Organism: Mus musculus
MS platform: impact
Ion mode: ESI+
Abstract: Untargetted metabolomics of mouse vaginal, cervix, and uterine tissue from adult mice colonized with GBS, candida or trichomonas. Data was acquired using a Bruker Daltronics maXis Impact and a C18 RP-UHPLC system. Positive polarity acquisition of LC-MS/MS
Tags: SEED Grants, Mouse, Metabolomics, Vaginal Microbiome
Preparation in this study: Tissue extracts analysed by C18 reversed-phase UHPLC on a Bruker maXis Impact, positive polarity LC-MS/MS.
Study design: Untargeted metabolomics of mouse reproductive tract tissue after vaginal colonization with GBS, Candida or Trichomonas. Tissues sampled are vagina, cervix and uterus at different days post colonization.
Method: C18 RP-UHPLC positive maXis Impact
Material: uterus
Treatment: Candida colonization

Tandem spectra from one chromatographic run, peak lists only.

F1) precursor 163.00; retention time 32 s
84.96 4
97.00 9
104.00 4
115.97 10
124.97 15
133.98 51
134.48 6
134.94 6
142.98 100
143.49 8
151.99 4
152.95 8

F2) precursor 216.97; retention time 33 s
84.96 44
105.04 39
130.94 25
148.94 23
174.98 52
176.93 53
191.94 24
194.45 25
194.95 47
197.01 24
198.93 42
200.94 100
201.45 31
208.93 22
214.95 22
215.03 23
216.94 78

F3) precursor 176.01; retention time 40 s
97.01 19
134.94 52
134.98 16
138.96 28
143.98 19
152.95 59
156.96 100
158.97 33
163.96 25
170.96 81
172.97 47
175.98 25

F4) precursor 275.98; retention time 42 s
152.95 1
170.96 1
198.93 8
216.94 13
217.94 2
230.93 1
234.95 100
235.95 8
236.95 6
248.94 1
252.96 34
253.96 3
254.96 2
257.96 2

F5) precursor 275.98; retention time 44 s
84.96 2
134.94 1
152.95 1
174.98 1
188.97 2
198.93 8
198.96 1
216.94 18
217.94 1
218.94 1
230.93 1
234.95 100
235.95 11
236.95 6
248.94 2
252.96 32
253.96 3
254.96 2
257.97 1
266.95 1

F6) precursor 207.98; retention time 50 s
84.96 14
102.97 3
104.96 6
120.95 3
122.97 6
133.98 3
138.96 15
140.98 4
148.96 2
156.97 30
157.97 3
158.99 7
166.96 3
170.96 3
172.97 2
174.94 2
174.98 100
175.99 5
176.98 7
179.97 2
182.98 4
184.97 39
186.97 2
192.96 4
193.00 5
194.99 3
200.95 2
202.98 2

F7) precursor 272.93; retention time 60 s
84.96 2
158.93 3
174.98 2
198.93 8
210.96 1
216.94 12
230.93 3
234.95 100
235.93 1
235.95 4
236.95 2
239.93 2
242.93 1
248.94 4
251.92 1
252.96 37
260.92 2
269.92 4
270.91 1

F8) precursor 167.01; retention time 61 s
84.96 100
102.97 26
120.98 6
125.99 2
133.98 6
138.99 3
142.98 15
143.48 2
143.99 3
156.98 2

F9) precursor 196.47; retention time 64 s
105.04 2
107.05 9
134.94 3
135.04 9
138.96 9
156.97 27
158.97 6
174.98 100
175.97 6
176.94 2
176.98 15
188.97 3
192.99 11
193.99 2

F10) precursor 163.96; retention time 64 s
84.96 25
102.97 7
104.00 7
115.97 5
124.98 18
133.98 60
134.48 6
134.95 5
134.98 5
142.98 100
143.48 15
143.98 6
152.95 11
163.97 4

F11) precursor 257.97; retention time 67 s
84.96 4
133.98 4
142.98 5
158.93 9
170.96 2
172.97 2
176.94 5
194.91 4
194.95 2
198.93 13
206.97 2
212.92 5
214.92 4
216.94 14
218.94 2
222.93 1
230.93 9
232.93 1
234.95 100
235.95 8
236.95 9
237.95 2
248.94 6
250.94 3
252.96 35
253.96 4
254.95 8
257.97 2

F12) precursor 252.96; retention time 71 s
84.96 2
158.93 1
173.97 1
174.99 3
176.94 1
184.97 1
191.94 1
194.94 1
198.93 12
199.93 2
200.95 2
212.94 2
216.94 15
217.94 1
218.94 2
230.93 4
231.93 1
232.93 4
233.44 1
234.95 100
235.95 11
236.95 7
239.94 5
240.94 1
248.94 3
252.96 43

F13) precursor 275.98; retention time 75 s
84.96 2
152.95 1
158.93 1
170.96 1
198.93 8
199.93 1
216.94 14
217.94 1
218.94 1
230.93 1
234.95 100
235.95 9
236.95 7
248.94 1
252.96 36
253.96 3
254.96 3
257.97 2

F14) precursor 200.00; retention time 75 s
84.96 4
97.01 6
106.99 9
120.95 4
125.00 5
134.94 4
138.96 16
140.96 11
150.95 3
152.95 4
156.97 29
157.97 3
158.97 27
170.96 4
174.98 100
175.97 10
176.98 78
184.97 2
192.98 19
194.99 30
200.00 6

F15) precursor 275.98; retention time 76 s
84.96 1
152.95 2
158.93 1
174.98 1
188.97 2
198.93 9
216.94 15
218.94 1
230.93 1
234.95 100
235.95 7
236.95 8
248.94 1
252.96 37
253.96 3
254.96 2
257.97 2
266.95 1

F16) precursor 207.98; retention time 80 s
84.96 16
104.96 5
105.03 2
120.95 7
122.97 6
138.96 18
140.98 4
156.97 23
157.00 2
158.97 4
158.99 7
166.96 4
174.98 100
175.98 6
176.98 6
184.97 35
192.99 6
198.00 2
200.99 2
202.98 6

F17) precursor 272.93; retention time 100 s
84.96 2
158.92 1
170.96 2
191.94 1
193.95 1
194.94 2
198.93 8
216.94 13
221.92 2
230.93 3
234.95 100
235.95 3
242.92 3
244.94 2
248.94 2
250.93 1
251.93 1
252.96 34
257.97 2
260.91 2
262.95 1
269.92 3
270.40 1
270.91 2

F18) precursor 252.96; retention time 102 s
156.97 2
158.93 2
163.96 2
172.97 3
174.98 3
176.94 1
198.93 9
199.93 1
200.94 1
213.92 1
216.94 12
217.93 1
230.93 3
234.95 100
235.95 9
236.95 5
239.94 3
240.44 1
248.94 4
249.44 1
252.96 32

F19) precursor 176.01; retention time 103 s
134.94 67
138.95 31
140.96 36
152.95 94
156.96 100
158.97 68
162.98 23
170.96 81
172.97 35
175.97 65

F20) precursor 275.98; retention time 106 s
84.96 1
152.95 2
188.97 1
198.93 7
199.93 1
216.94 11
218.94 1
234.95 100
235.95 8
236.95 7
248.94 3
252.96 34
253.96 3
254.96 2
257.96 2
266.95 1

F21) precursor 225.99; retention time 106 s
122.97 5
131.97 2
134.94 2
138.96 7
140.98 4
156.97 24
158.99 6
166.96 10
170.96 2
174.98 100
175.98 5
176.98 7
184.97 65
186.97 2
191.94 3
192.99 3
200.95 7
202.98 11

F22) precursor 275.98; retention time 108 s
84.96 2
134.94 1
170.96 1
176.94 1
188.97 1
198.93 8
216.94 15
217.94 1
230.93 1
234.95 100
235.95 9
236.95 8
248.94 1
252.96 35
253.96 2
254.96 2
257.97 2
266.95 1
269.92 1

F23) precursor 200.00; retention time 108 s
84.96 3
96.99 3
106.99 5
116.98 5
120.95 5
122.95 3
125.00 8
138.96 12
140.96 11
156.97 30
157.96 3
158.97 23
168.96 4
174.98 100
175.98 7
176.98 73
188.97 4
192.98 10
194.99 35
199.99 4

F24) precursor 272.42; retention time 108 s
84.96 2
158.93 4
176.94 3
192.91 3
193.95 2
198.93 10
216.94 18
228.94 2
230.93 5
234.95 100
248.94 2
250.94 4
252.96 43
269.92 8
270.92 3

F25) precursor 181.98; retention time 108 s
84.96 5
97.97 9
118.94 7
122.95 7
131.97 11
133.98 14
134.94 8
138.96 15
140.96 5
142.98 35
152.95 15
156.97 29
158.97 17
170.96 11
172.97 7
174.98 100
175.98 6
176.98 34

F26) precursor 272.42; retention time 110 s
158.93 2
192.91 3
193.95 2
194.95 2
198.93 6
208.96 2
209.95 2
212.92 2
216.94 14
228.93 2
234.95 100
248.94 3
252.96 35
257.97 3
260.92 4
262.92 2
264.91 2
269.92 9
270.42 3

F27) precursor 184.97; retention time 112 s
84.96 8
97.00 4
97.97 8
104.00 3
106.96 5
113.96 9
116.97 3
118.94 5
124.97 10
131.97 5
133.98 57
134.94 4
134.98 5
138.96 19
140.98 3
142.98 100
143.48 11
143.98 5
152.95 6
154.99 4
156.97 22
158.97 6
158.99 8
163.96 3
170.97 3
172.97 7
174.98 67
176.98 4
184.97 12

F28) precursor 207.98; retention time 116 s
84.96 14
102.97 4
104.96 3
120.95 6
120.98 3
122.97 4
138.96 14
140.98 3
142.98 3
156.97 23
158.97 4
158.99 10
166.96 7
174.93 3
174.98 100
175.98 9
176.98 7
184.97 41
192.95 4
192.99 9
194.99 3
200.95 3
202.98 3

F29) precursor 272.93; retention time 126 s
158.93 2
174.90 1
176.94 2
188.97 1
198.93 10
204.94 2
210.92 2
216.94 13
231.43 2
234.95 100
239.94 2
242.92 2
248.94 3
251.91 2
252.92 2
252.96 31
253.96 2
257.97 2
260.92 2
269.92 7
270.92 2

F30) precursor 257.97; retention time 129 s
84.96 4
102.97 2
133.98 5
142.98 10
158.93 12
172.97 2
176.94 5
180.92 2
194.91 3
194.95 4
198.93 10
199.92 2
200.92 2
212.92 3
213.92 2
216.94 12
217.94 2
222.94 3
230.93 9
234.95 100
235.95 10
236.95 8
248.94 8
250.94 3
252.96 43
253.96 5
254.95 8
257.97 3

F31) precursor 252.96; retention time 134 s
158.93 2
163.96 2
172.97 2
174.98 3
176.94 2
194.95 1
198.93 9
201.94 1
203.93 2
212.94 2
216.94 16
217.94 1
221.93 1
230.93 4
231.43 1
233.43 1
234.95 100
235.95 8
236.95 8
239.94 3
240.44 2
242.93 1
248.94 4
252.96 38

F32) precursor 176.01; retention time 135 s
97.00 30
134.94 40
138.96 24
140.96 27
152.95 48
156.96 100
158.97 23
170.97 55
172.97 29
175.97 89

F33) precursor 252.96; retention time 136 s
84.96 1
138.96 1
156.97 1
158.93 2
172.96 2
173.47 2
174.99 2
193.94 1
194.95 1
198.93 9
212.92 1
216.94 19
218.94 2
221.93 2
224.92 1
230.93 4
232.93 3
234.95 100
235.95 9
236.95 7
239.94 4
240.94 1
248.94 5
250.94 1
252.96 33

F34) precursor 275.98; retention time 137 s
84.96 1
170.96 2
174.98 1
188.97 2
198.93 9
216.94 15
217.94 1
218.93 1
234.95 100
235.95 9
236.95 8
252.96 37
253.96 3
254.96 2
257.97 2
266.95 2

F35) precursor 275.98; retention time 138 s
84.96 2
152.95 1
198.93 6
199.93 1
216.94 17
217.93 1
218.94 1
234.95 100
235.95 9
236.95 5
248.94 1
252.96 38
253.96 3
254.96 3
257.97 2

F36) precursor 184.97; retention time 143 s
84.96 12
97.00 7
97.97 8
104.00 4
106.97 5
113.96 12
115.97 6
120.95 7
122.97 6
124.95 4
124.97 15
131.97 8
133.98 71
134.48 9
134.98 6
138.96 12
140.98 4
142.98 100
143.48 5
143.98 14
144.48 4
144.98 5
151.99 7
152.95 4
154.96 4
156.97 20
158.99 17
163.97 4
170.96 4
172.95 4
172.97 14
174.98 90
176.98 5
184.97 21

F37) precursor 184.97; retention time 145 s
84.96 11
97.00 5
97.97 11
98.99 4
104.96 5
113.96 6
115.97 6
116.97 3
120.95 7
122.97 6
124.97 14
131.98 4
133.98 40
134.48 6
134.94 7
134.98 6
136.95 4
138.96 12
142.98 100
143.48 11
143.98 6
144.98 6
156.97 22
159.97 4
163.96 5
170.96 8
172.97 14
174.98 97
175.98 7
184.97 9

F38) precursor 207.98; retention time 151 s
84.96 9
104.96 4
120.96 4
122.97 5
138.96 10
139.96 2
140.98 3
142.99 2
156.97 28
158.99 7
166.96 4
170.96 2
174.98 100
175.99 3
176.98 7
184.97 34
192.99 6
202.98 3

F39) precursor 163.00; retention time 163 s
84.96 6
94.99 7
124.97 16
133.98 56
134.48 11
134.98 5
142.98 100
143.49 16
143.98 11
152.95 10
154.96 6

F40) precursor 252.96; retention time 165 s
84.96 2
172.97 2
173.96 2
174.98 2
176.94 2
194.95 3
198.93 9
212.94 2
214.91 2
216.94 13
226.94 2
230.93 5
231.93 2
232.93 3
234.88 2
234.95 100
235.95 7
236.95 8
239.94 3
248.94 6
250.93 2
252.96 36
